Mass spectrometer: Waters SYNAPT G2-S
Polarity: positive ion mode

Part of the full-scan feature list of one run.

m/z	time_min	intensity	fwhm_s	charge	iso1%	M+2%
178.909	8.88	1.1e3	7	-	-	-
159.969	8.88	9.4e2	10	-	-	-
172.862	8.88	7.1e2	7	-	-	-
193.930	8.88	6.3e2	10	-	-	-
186.935	8.88	6.1e2	7	-	-	-
140.069	8.88	4.7e2	7	-	-	-
150.915	8.88	4.6e2	7	-	-	-
113.964	8.90	3.4e3	3	-	-	-
131.974	8.90	1.5e3	3	-	-	-
118.086	8.90	6.9e2	10	-	-	-
113.963	8.99	3.1e3	4	-	-	-
131.974	8.99	1.6e3	4	-	-	-
141.958	9.06	1.8e3	14	-	-	-
113.963	9.08	4.0e3	3	-	-	-
131.974	9.08	1.8e3	3	-	-	-
172.862	9.08	6.8e2	8	-	-	-
150.915	9.08	4.8e2	8	-	-	-
227.175	9.16	2.1e3	5	-	-	-
131.974	9.16	1.7e3	4	1	7	-
190.872	9.16	6.4e2	9	-	-	-
236.878	9.16	5.3e2	2	-	-	-
281.050	9.21	1.8e3	4	-	-	-
159.117	9.21	6.7e2	4	1	15	-
163.075	9.21	6.1e2	6	-	-	-
299.294	9.21	4.8e2	10	-	-	-
113.964	9.26	6.0e3	4	-	-	-
131.974	9.26	2.6e3	4	-	-	-
227.175	9.26	1.9e3	15	-	-	-
118.086	9.26	6.8e2	9	-	-	-
202.872	9.34	1.6e3	11	-	-	-
208.882	9.34	1.5e3	17	-	-	-
180.887	9.34	5.8e2	4	-	-	-
203.904	9.34	5.8e2	4	-	-	-
257.877	9.34	5.3e2	10	-	-	-
162.877	9.34	4.8e2	5	-	-	-
144.867	9.34	4.5e2	4	-	-	-
113.964	9.35	8.5e3	3	-	-	-
141.959	9.35	4.0e3	3	-	-	-
131.974	9.35	3.8e3	3	-	-	-
132.958	9.35	7.5e2	4	-	-	-
179.107	9.39	1.3e3	10	-	-	-
299.061	9.39	6.5e2	5	-	-	-
246.862	9.43	2.1e4	11	-	-	-
113.964	9.43	9.5e3	4	-	-	-
141.959	9.43	4.8e3	4	-	-	-
218.867	9.43	4.0e3	17	-	-	-
264.872	9.43	3.9e3	6	-	-	-
131.974	9.43	3.8e3	5	-	-	-
172.862	9.43	2.8e3	11	-	-	-
159.969	9.43	2.1e3	9	-	-	-
190.872	9.43	1.9e3	10	-	-	-
262.877	9.43	6.2e2	13	-	-	-
241.884	9.43	5.7e2	17	-	-	-
132.959	9.43	5.3e2	5	-	-	-
250.118	9.48	1.1e3	4	-	-	-
223.063	9.48	6.4e2	10	-	-	-
141.959	9.52	3.5e3	3	1	9	-
214.930	9.52	9.0e2	15	-	-	-
180.888	9.52	6.7e2	4	-	-	-
203.904	9.52	6.3e2	4	-	-	-
155.974	9.52	4.4e2	9	-	-	-
113.964	9.54	6.7e3	3	-	-	-
131.974	9.54	2.9e3	3	1	9	-
227.175	9.54	1.8e3	3	-	-	-
113.964	9.61	6.2e3	3	-	-	-
141.959	9.61	3.9e3	4	-	-	-
131.974	9.61	3.1e3	4	-	-	-
227.175	9.61	1.9e3	4	-	-	-
159.969	9.61	1.7e3	11	-	-	-
236.878	9.61	1.2e3	8	-	-	-
118.086	9.61	6.4e2	6	-	-	-
248.899	9.61	5.2e2	7	-	-	-
257.878	9.61	5.0e2	4	-	-	-
132.958	9.61	5.0e2	10	-	-	-
281.051	9.67	1.8e3	5	-	-	-
271.262	9.67	6.2e2	17	-	-	-
113.964	9.70	6.2e3	4	-	-	-
227.175	9.70	1.8e3	5	-	-	-
131.974	9.73	2.6e3	4	-	-	-
299.061	9.76	7.4e2	6	-	-	-
223.063	9.76	6.1e2	4	1	27	-
299.294	9.76	4.4e2	16	-	-	-
141.959	9.80	3.4e3	9	-	-	-
131.974	9.80	2.9e3	3	-	-	-
172.862	9.80	1.7e3	3	-	-	-
227.175	9.80	1.7e3	4	-	-	-
190.872	9.80	1.2e3	19	-	-	-
186.935	9.80	8.1e2	14	-	-	-
118.086	9.80	6.6e2	4	-	-	-
180.888	9.80	5.9e2	4	-	-	-
314.854	9.80	5.6e2	13	-	-	-
113.964	9.81	6.5e3	3	-	-	-
247.864	9.81	6.8e2	8	-	-	-
140.068	9.81	6.4e2	8	-	-	-
203.904	9.87	4.8e2	10	-	-	-
113.964	9.89	6.4e3	3	-	-	-
141.958	9.89	3.3e3	5	-	-	-
131.974	9.89	2.7e3	5	1	6	-
196.920	9.89	2.7e3	14	-	-	-
318.792	9.89	1.6e3	8	-	-	-
159.969	9.89	1.4e3	5	-	-	-
156.042	9.89	9.5e2	8	-	-	-
282.883	9.89	8.2e2	8	-	-	-
132.958	9.89	6.9e2	10	-	-	-
150.914	9.89	5.9e2	16	-	-	-
206.916	9.89	5.0e2	8	-	-	-
278.888	9.89	5.0e2	7	-	-	-
281.050	9.94	1.6e3	5	-	-	-
299.061	9.94	7.7e2	4	-	-	-
223.063	9.94	6.4e2	5	-	-	-
282.051	9.94	5.6e2	10	-	-	-
141.959	9.98	3.4e3	4	-	-	-
172.862	9.98	1.5e3	8	-	-	-
180.888	9.98	5.2e2	5	-	-	-
113.964	9.99	6.3e3	4	-	-	-
131.974	9.99	3.0e3	4	-	-	-
227.175	9.99	2.0e3	10	-	-	-
161.096	10.04	2.6e3	12	1	14	-
281.050	10.04	1.7e3	6	-	-	-
163.075	10.04	6.1e2	22	-	-	-
203.904	10.07	5.3e2	5	-	-	-
132.958	10.07	4.7e2	4	-	-	-
113.964	10.09	5.8e3	3	-	-	-
141.959	10.09	2.8e3	3	1	6	-
131.974	10.09	2.4e3	3	-	-	-
113.963	10.17	5.7e3	4	-	-	-
141.959	10.17	3.6e3	6	-	-	-
131.974	10.17	2.6e3	4	-	-	-
227.175	10.17	1.8e3	4	-	-	-
202.872	10.17	7.6e2	7	-	-	-
118.086	10.18	7.4e2	4	-	-	-
280.096	10.22	4.5e3	27	-	-	-
223.063	10.22	6.7e2	6	-	-	-
113.963	10.27	5.3e3	3	-	-	-
131.974	10.27	2.1e3	3	-	-	-
276.871	10.27	5.7e2	8	-	-	-
113.964	10.35	6.0e3	3	-	-	-
131.974	10.35	2.7e3	4	-	-	-
141.958	10.35	2.6e3	4	-	-	-
227.175	10.35	2.1e3	6	1	15	-
264.871	10.35	2.0e3	9	1	13	-
159.968	10.35	1.5e3	11	-	-	-
244.866	10.35	8.6e2	7	-	-	-
186.935	10.35	7.5e2	7	-	-	-
140.068	10.35	7.1e2	13	-	-	-
118.086	10.35	6.9e2	4	-	-	-
132.958	10.35	5.1e2	4	-	-	-
281.050	10.40	1.7e3	5	-	-	-
299.061	10.40	7.3e2	9	-	-	-
223.063	10.40	6.4e2	4	-	-	-
133.065	10.40	5.6e2	5	-	-	-
297.082	10.40	4.6e2	6	-	-	-
141.959	10.43	2.7e3	4	-	-	-
113.964	10.46	6.5e3	4	-	-	-
131.974	10.46	2.6e3	4	1	6	-
250.118	10.49	1.1e3	6	-	-	-
282.050	10.49	5.1e2	21	-	-	-
141.958	10.53	3.4e3	4	-	-	-
131.974	10.53	2.6e3	4	-	-	-
227.175	10.53	2.1e3	4	-	-	-
155.974	10.53	5.1e2	16	-	-	-
203.904	10.53	5.0e2	10	-	-	-
113.964	10.55	8.1e3	3	-	-	-
196.919	10.55	2.2e3	22	-	-	-
178.909	10.55	1.4e3	33	-	-	-
168.925	10.55	1.3e3	34	-	-	-
230.889	10.55	1.1e3	8	-	-	-
214.930	10.55	8.4e2	15	-	-	-
210.935	10.55	5.5e2	14	-	-	-
231.898	10.55	4.7e2	19	-	-	-
271.263	10.58	6.9e2	5	-	-	-
276.873	10.61	5.6e2	12	-	-	-
246.862	10.62	1.6e4	22	-	-	-
113.964	10.62	7.8e3	5	1	5	2
141.958	10.62	3.3e3	5	-	-	-
131.974	10.62	3.2e3	5	-	-	-
172.862	10.62	2.1e3	15	-	-	-
318.792	10.62	2.0e3	22	-	-	-
244.867	10.62	1.8e3	11	-	-	-
159.968	10.62	1.8e3	13	1	9	-
227.175	10.62	1.8e3	6	-	-	-
278.833	10.62	1.5e3	11	-	-	-
190.872	10.62	1.4e3	9	-	-	-
208.882	10.62	1.2e3	18	-	-	-
296.844	10.62	1.2e3	8	-	-	-
180.888	10.62	7.0e2	5	-	-	-
118.086	10.62	6.2e2	12	-	-	-
213.888	10.62	6.1e2	21	-	-	-
150.914	10.62	6.1e2	20	-	-	-
188.925	10.62	5.8e2	15	-	-	-
257.877	10.62	5.3e2	5	-	-	-
184.930	10.62	5.3e2	38	-	-	-
281.050	10.68	1.6e3	5	-	-	-
187.126	10.68	8.0e2	4	-	-	-
223.063	10.68	7.6e2	6	-	-	-
299.294	10.68	4.8e2	4	-	-	-
131.974	10.71	3.4e3	4	-	-	-
202.872	10.71	1.2e3	16	-	-	-
254.888	10.71	6.6e2	19	-	-	-
113.963	10.73	7.7e3	4	-	-	-
